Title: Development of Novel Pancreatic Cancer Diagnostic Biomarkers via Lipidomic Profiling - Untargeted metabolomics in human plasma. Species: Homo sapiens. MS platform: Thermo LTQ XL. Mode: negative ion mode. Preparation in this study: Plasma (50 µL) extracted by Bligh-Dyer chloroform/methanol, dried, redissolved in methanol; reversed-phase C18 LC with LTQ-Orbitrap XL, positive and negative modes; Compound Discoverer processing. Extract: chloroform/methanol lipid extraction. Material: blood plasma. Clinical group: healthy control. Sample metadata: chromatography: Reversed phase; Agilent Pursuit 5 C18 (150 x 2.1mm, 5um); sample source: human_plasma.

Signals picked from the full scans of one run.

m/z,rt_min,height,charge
301.2,4.17,1.8e5,-
271.2,4.19,7.8e5,1
229.2,4.19,5.2e4,-
339.2,4.20,5.9e4,-
277.2,4.21,7.3e4,-
524.3,4.24,1.1e5,-
436.3,4.24,9.4e4,-
175.0,4.24,6.7e4,-
201.1,4.27,5.4e4,-
554.3,4.28,1.1e5,-
297.2,4.28,7.7e4,-
145.1,4.28,4.8e4,-
159.1,4.28,4.0e4,-
465.3,4.32,1.1e5,-
316.9,4.33,5.2e4,-
327.2,4.37,1.1e6,1
363.2,4.37,3.1e5,-
395.2,4.37,1.1e5,-
365.2,4.37,9.2e4,-
391.3,4.37,6.1e4,-
735.6,4.38,9.8e4,-
659.5,4.41,1.8e5,1
479.4,4.42,1.3e5,-
303.2,4.43,3.3e5,1
249.0,4.46,1.9e5,-
349.3,4.47,2.6e6,1
113.0,4.47,1.2e6,-
359.3,4.47,8.7e5,1
351.3,4.47,7.9e5,1
181.0,4.47,2.4e5,-
391.3,4.47,1.7e5,-
376.3,4.47,1.7e5,-
341.3,4.48,2.8e5,-
279.2,4.49,9.8e5,1
299.3,4.49,2.9e5,-
313.3,4.49,2.3e5,-
325.2,4.49,1.3e5,-
327.3,4.50,2.7e5,-
445.3,4.50,1.5e5,-
480.3,4.51,3.0e5,-
363.2,4.51,2.1e5,-
342.2,4.51,1.1e5,-
568.4,4.52,1.3e6,1
329.2,4.52,2.0e5,-
465.3,4.57,1.0e6,1
493.4,4.57,7.8e4,-
213.0,4.57,7.2e4,-
173.1,4.58,1.4e5,-
145.1,4.58,6.0e4,-
201.1,4.60,5.7e4,-
229.2,4.62,5.5e4,-
329.2,4.63,6.1e4,-
257.2,4.63,4.7e4,-
479.3,4.67,1.6e5,-
363.3,4.70,2.5e5,-
299.3,4.71,2.5e5,-
373.3,4.72,1.6e5,-
297.2,4.72,1.4e5,-
464.3,4.72,9.7e4,-
507.4,4.72,9.6e4,-
441.4,4.73,1.8e5,-
301.2,4.73,1.2e5,-
255.2,4.74,4.9e5,-
249.0,4.74,3.1e5,-
355.3,4.74,2.9e5,-
313.3,4.74,1.4e5,-
325.3,4.74,9.8e4,-
339.3,4.74,8.6e4,-
381.3,4.74,8.6e4,-
367.3,4.74,8.0e4,-
316.9,4.75,1.2e5,-
473.3,4.80,3.6e5,-
281.2,4.82,2.5e6,1
327.3,4.82,4.5e5,-
493.3,4.82,3.5e5,-
187.0,4.82,9.6e4,-
341.3,4.83,3.2e5,-
369.3,4.83,2.4e5,-
383.4,4.83,1.5e5,-
409.4,4.83,1.0e5,-
353.3,4.83,9.4e4,-
139.0,4.83,9.0e4,-
113.0,4.84,1.6e6,-
181.0,4.84,3.7e5,-
317.2,4.84,1.6e5,-
297.2,4.84,1.4e5,-
425.4,4.84,1.3e5,-
397.4,4.85,2.0e5,-
393.3,4.87,2.0e5,-
334.3,4.87,1.3e5,-
337.2,4.90,7.1e4,-
229.2,4.90,5.0e4,-
187.1,4.93,6.3e4,-
405.3,4.94,8.2e4,-
377.3,4.95,2.2e6,1
379.3,4.95,7.0e5,1
387.3,4.96,5.5e5,1
404.3,4.98,3.7e5,-
346.2,4.99,5.3e5,1
103.0,4.99,1.3e5,-
62.0,4.99,1.1e5,-
564.3,5.00,4.2e5,1
187.1,5.03,6.6e4,-
130.0,5.03,5.6e4,-
201.1,5.06,5.5e4,-
250.1,5.08,4.1e4,-
229.2,5.09,5.5e4,-
187.1,5.11,6.8e4,-
243.2,5.11,5.0e4,-
145.1,5.11,4.3e4,-
293.2,5.11,4.3e4,-
271.2,5.11,3.8e4,-
173.1,5.12,1.1e5,-
257.2,5.12,4.4e4,-
285.2,5.12,4.1e4,-
159.1,5.13,4.1e4,-
411.4,5.27,9.6e4,-
316.9,5.28,6.4e4,-
283.3,5.29,2.7e5,1
370.3,5.29,9.2e4,-
329.3,5.29,5.9e4,-
381.3,5.29,4.1e4,-
383.4,5.30,1.0e5,-
355.3,5.30,9.9e4,-
319.2,5.30,7.0e4,-
425.4,5.30,4.7e4,-
397.4,5.31,9.3e4,-
139.0,5.31,8.6e4,-
367.2,5.31,4.7e4,-
372.3,5.32,1.3e5,-
173.1,5.36,8.6e4,-
257.2,5.36,5.3e4,-
299.3,5.36,4.8e4,-
285.2,5.36,4.5e4,-
229.2,5.37,5.8e4,-
201.1,5.37,5.1e4,-
271.2,5.37,4.8e4,-
293.2,5.37,4.4e4,-
187.1,5.41,6.9e4,-
243.2,5.41,6.0e4,-
215.1,5.41,4.4e4,-
117.0,5.42,6.3e4,-
165.0,5.42,5.8e4,-
447.4,5.42,5.2e4,-
91.0,5.43,7.6e4,-
405.3,5.44,8.2e4,-
187.0,5.44,7.0e4,-
885.5,5.47,1.7e5,1
433.3,5.47,5.8e4,-
419.3,5.47,5.6e4,-
115.1,5.47,4.8e4,-
145.7,5.47,4.2e4,-
861.5,5.51,4.9e4,-
62.0,5.61,3.7e4,-
213.0,5.66,7.6e4,-
169.0,5.66,5.6e4,-
187.1,5.73,6.5e4,-
201.1,5.74,6.1e4,-
257.2,5.74,5.4e4,-
229.2,5.74,5.2e4,-
293.2,5.74,4.5e4,-
215.2,5.74,4.3e4,-
355.3,5.74,4.3e4,-
299.3,5.74,3.8e4,-
381.3,5.78,3.6e4,-
243.2,5.82,4.8e4,-
113.0,5.83,6.2e5,-
181.0,5.83,1.1e5,-
103.0,5.83,8.5e4,-
130.0,5.83,6.1e4,-
249.0,5.90,9.1e4,-
157.0,5.90,2.7e4,-
316.9,5.93,3.8e4,-
729.6,5.94,3.3e4,-
699.6,5.96,3.1e4,-
719.5,6.02,1.8e5,1
653.6,6.07,6.7e4,1
187.1,6.07,6.3e4,-
643.6,6.07,5.0e4,-
397.4,6.07,3.0e4,-
745.5,6.14,2.1e5,1
554.5,6.20,2.6e4,-
91.0,6.21,4.7e4,-
173.1,6.24,1.2e5,-
187.1,6.24,6.9e4,-
145.1,6.24,5.0e4,-
131.1,6.24,3.3e4,-
299.3,6.26,2.3e4,-
249.0,6.28,7.3e4,-
187.1,6.28,6.1e4,-
103.0,6.28,5.6e4,-
130.0,6.28,3.9e4,-
157.0,6.28,3.2e4,-
733.5,6.38,1.0e5,1
187.1,6.43,5.7e4,-
159.1,6.46,5.0e4,-
744.6,6.46,2.9e4,-
219.0,6.46,2.5e4,-
800.5,6.47,2.8e4,-
138.0,6.49,3.5e4,-
